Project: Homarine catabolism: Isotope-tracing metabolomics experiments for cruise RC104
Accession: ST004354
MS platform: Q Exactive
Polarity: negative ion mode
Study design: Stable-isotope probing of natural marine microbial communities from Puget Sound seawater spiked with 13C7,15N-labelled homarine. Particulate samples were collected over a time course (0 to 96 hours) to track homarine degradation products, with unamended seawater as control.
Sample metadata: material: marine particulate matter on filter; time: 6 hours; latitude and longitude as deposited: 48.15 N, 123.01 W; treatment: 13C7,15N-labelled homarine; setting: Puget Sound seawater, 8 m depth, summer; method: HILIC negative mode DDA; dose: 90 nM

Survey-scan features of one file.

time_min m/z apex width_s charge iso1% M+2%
13.48 236.9143 1.3e4 10 - - -
13.50 61.1148 7.3e4 17 - - -
13.50 115.0025 3.6e4 24 - - -
13.50 189.9544 1.9e4 44 - - -
13.50 142.9798 1.5e4 10 - - -
13.50 365.8570 1.4e4 17 - - -
13.50 157.0108 1.3e4 20 - - -
13.50 211.9114 1.3e4 8 - - -
13.50 181.0135 1.3e4 24 - - -
13.52 353.8498 2.6e4 54 - - -
13.52 220.9161 2.2e4 20 - - -
13.52 221.1542 1.7e4 25 - - -
13.52 238.8885 1.2e4 10 - - -
13.55 137.0266 5.0e4 22 - - -
13.55 212.0257 1.9e4 37 - - -
13.55 259.0224 1.8e4 21 - - -
13.55 136.8621 1.6e4 54 - - -
13.55 129.0546 1.5e4 59 - - -
13.55 190.9514 1.4e4 46 - - -
13.57 121.0283 6.7e4 16 - - -
13.57 244.9033 2.7e4 8 - - -
13.57 374.8359 1.4e4 55 - - -
13.59 212.0174 3.9e4 40 - - -
13.59 316.8657 2.0e4 34 - - -
13.59 312.8754 1.7e4 93 - - -
13.59 254.9011 1.6e4 9 - - -
13.59 260.1446 1.5e4 13 - - -
13.61 61.0167 6.7e4 10 - - -
13.61 212.2370 2.0e4 20 - - -
13.61 82.0047 1.4e4 13 - - -
13.63 94.9630 5.3e4 75 - - -
13.63 174.9403 4.4e4 109 - - -
13.63 134.0165 2.3e4 14 - - -
13.63 61.1152 1.9e4 9 - - -
13.63 135.0198 1.9e4 11 - - -
13.63 233.9061 1.9e4 28 - - -
13.63 224.9070 1.3e4 39 - - -
13.65 92.0493 3.3e4 183 - - -
13.65 282.8980 1.9e4 16 - - -
13.65 61.0062 1.3e4 28 - - -
13.67 131.0352 5.5e4 9 - - -
13.67 147.0666 4.5e4 9 - - -
13.67 186.0778 3.7e4 8 - - -
13.67 96.0555 2.8e4 11 - - -
13.67 134.9599 2.4e4 43 - - -
13.67 135.0553 2.0e4 50 - - -
13.67 172.0621 1.7e4 24 - - -
13.67 116.0341 1.5e4 27 - - -
13.70 122.0349 7.9e4 9 - - -
13.70 65.0132 7.6e4 7 - - -
13.70 107.0239 5.7e4 7 - - -
13.70 68.0129 5.5e4 16 - - -
13.70 124.0505 5.3e4 9 - - -
13.70 175.0618 4.8e4 8 - - -
13.70 99.0188 4.5e4 28 - - -
13.70 162.0665 4.4e4 8 - - -
13.70 125.0345 3.7e4 7 - - -
13.70 66.0085 2.6e4 29 - - -
13.70 173.0825 2.2e4 7 - - -
13.70 324.8546 2.1e4 30 - - -
13.70 152.0456 1.8e4 63 - - -
13.70 165.0773 1.6e4 22 - - -
13.70 190.0728 1.5e4 16 - - -
13.70 365.8569 1.5e4 39 - - -
13.70 119.0603 1.5e4 10 - - -
13.70 120.0192 1.4e4 10 - - -
13.72 142.9621 2.5e4 110 - - -
13.72 503.1620 1.6e4 21 - - -
13.74 222.9144 7.8e4 65 - - -
13.74 100.0391 2.1e4 34 - - -
13.74 179.0554 1.7e4 12 - - -
13.74 161.0459 1.6e4 12 - - -
13.74 300.8678 1.5e4 36 - - -
13.74 254.4028 1.3e4 8 - - -
13.74 96.9105 1.2e4 8 - - -
13.77 172.9163 2.3e4 105 - - -
13.77 238.9074 2.1e4 30 - - -
13.77 274.9219 1.9e4 106 - - -
13.79 256.9111 1.5e4 9 - - -
13.81 61.0363 2.5e4 12 - - -
13.81 223.9305 1.8e4 88 - - -
13.81 173.9769 1.8e4 68 - - -
13.81 152.9850 1.4e4 11 - - -
13.81 254.9262 1.3e4 20 - - -
13.85 188.9537 9.2e4 46 - - -
13.85 141.0004 6.6e4 12 - - -
13.85 122.9664 3.4e4 106 - - -
13.85 286.8886 2.7e4 15 - - -
13.87 238.9484 4.0e4 38 - - -
13.87 283.8800 3.8e4 24 - - -
13.87 92.9661 2.5e4 5 - - -
13.87 118.0035 1.3e4 32 - - -
13.89 314.8811 6.7e4 87 - - -
13.89 261.8913 2.5e4 18 - - -
13.89 294.8769 2.4e4 39 - - -
13.89 249.8839 2.4e4 20 - - -
13.89 346.8773 1.9e4 50 - - -
13.92 164.9386 9.4e4 50 - - -
13.92 235.1211 2.3e4 36 - - -
13.92 265.9101 2.0e4 70 - - -
13.92 274.9091 1.7e4 12 - - -
13.92 181.9581 1.4e4 42 - - -
13.94 61.0360 3.6e4 12 - - -
13.94 338.8959 3.1e4 98 - - -
13.94 208.9494 3.1e4 59 - - -
13.96 273.9253 2.0e4 17 - - -
13.96 166.9566 1.8e4 20 - - -
13.96 135.0302 1.3e4 30 - - -
13.99 61.0007 1.1e5 11 - - -
13.99 214.9332 7.8e4 110 - - -
13.99 253.9024 5.4e4 49 2 26 -
13.99 274.8811 2.7e4 62 - - -
13.99 302.0253 2.5e4 25 - - -
14.01 172.9761 6.0e4 92 - - -
14.01 315.8835 2.4e4 25 - - -
14.01 206.1625 2.1e4 51 - - -
14.01 61.0255 1.8e4 79 - - -
14.01 123.0189 1.6e4 42 - - -
14.01 172.9695 1.3e4 12 - - -
14.02 145.0510 7.5e4 11 - - -
14.02 272.9242 6.6e4 100 - - -
14.02 131.0352 4.2e4 9 - - -
14.02 113.0344 2.4e4 15 - - -
14.02 380.8531 2.0e4 28 - - -
14.02 250.8941 2.0e4 27 - - -
14.02 61.1152 1.8e4 8 - - -
14.02 356.8586 1.5e4 16 - - -
14.02 108.0385 1.3e4 44 - - -
14.05 211.2805 3.6e4 15 - - -
14.05 345.8610 1.7e4 50 - - -
14.05 216.0885 1.6e4 11 - - -
14.05 241.0116 1.5e4 13 - - -
14.05 230.9670 1.4e4 11 - - -
14.07 65.9973 2.6e4 29 - - -
14.07 116.9386 1.2e4 15 - - -
14.09 245.9137 2.2e4 15 - - -
14.09 262.9075 2.1e4 19 - - -
14.09 296.8840 1.9e4 21 - - -
14.09 104.0242 1.8e4 30 - - -
14.11 163.0617 7.2e4 15 - - -
14.11 131.0351 6.3e4 7 - - -
14.11 110.0348 5.7e4 16 - - -
14.11 150.9585 5.2e4 37 - - -
14.11 111.0552 5.1e4 31 - - -
14.11 202.0729 2.0e4 25 - - -
14.11 107.0368 1.5e4 33 - - -
14.11 133.0590 1.5e4 28 - - -
14.11 150.0300 1.3e4 30 - - -
14.11 98.0347 1.3e4 13 - - -
14.11 224.9069 1.3e4 9 - - -
14.14 303.8763 3.1e4 22 - - -
14.14 212.1226 1.9e4 9 - - -
14.14 256.9110 1.4e4 21 - - -
14.14 236.9144 1.4e4 28 - - -
14.14 296.8791 1.3e4 20 - - -
14.16 221.1541 1.7e4 28 - - -
14.16 215.9337 1.3e4 35 - - -
14.18 222.9295 1.1e5 112 - - -
14.18 382.8172 1.4e4 21 - - -
14.18 282.8698 1.3e4 21 - - -
14.21 188.9537 9.7e4 21 - - -
14.21 180.9574 7.4e4 110 - - -
14.21 259.0224 2.9e4 22 - - -
14.21 275.8912 2.2e4 36 - - -
14.21 344.8509 1.6e4 38 - - -
14.21 233.9061 1.3e4 21 - - -
14.23 131.0351 4.1e4 5 - - -
14.23 61.0364 1.5e4 13 - - -
14.23 665.2149 1.5e4 14 - - -
14.23 284.3805 1.2e4 14 - - -
14.25 61.0164 1.8e4 15 - - -
14.27 149.0082 4.5e4 30 - - -
14.27 212.0175 3.6e4 20 - - -
14.27 262.9014 2.0e4 37 2 44 -
14.27 92.9743 1.8e4 59 - - -
14.27 240.9127 1.5e4 13 - - -
14.27 232.9240 1.3e4 15 - - -
14.29 372.8716 1.6e4 99 - - -
14.29 65.9973 1.6e4 14 - - -
14.29 333.8536 1.4e4 36 - - -
14.32 295.8874 2.8e4 30 - - -
14.32 336.8624 2.3e4 12 - - -
14.34 280.9055 6.1e4 109 - - -
14.34 319.8744 1.8e4 12 - - -
14.34 118.0078 1.8e4 16 - - -
14.34 277.8895 1.6e4 12 - - -
14.34 249.8838 1.4e4 13 - - -
14.36 94.9918 1.1e5 79 - - -
14.36 237.9041 1.8e4 16 - - -
14.36 120.9711 1.7e4 28 - - -
14.36 282.8981 1.5e4 23 - - -
14.36 196.9352 1.4e4 47 - - -
14.39 256.8904 8.8e4 109 - - -
14.39 222.9144 8.1e4 37 - - -
14.39 291.8688 2.7e4 16 - - -
14.39 109.0759 1.7e4 18 - - -
14.39 327.8630 1.7e4 40 - - -
14.40 212.1317 4.9e4 29 - - -
14.40 246.9297 2.8e4 62 - - -
14.40 322.8622 2.6e4 13 - - -
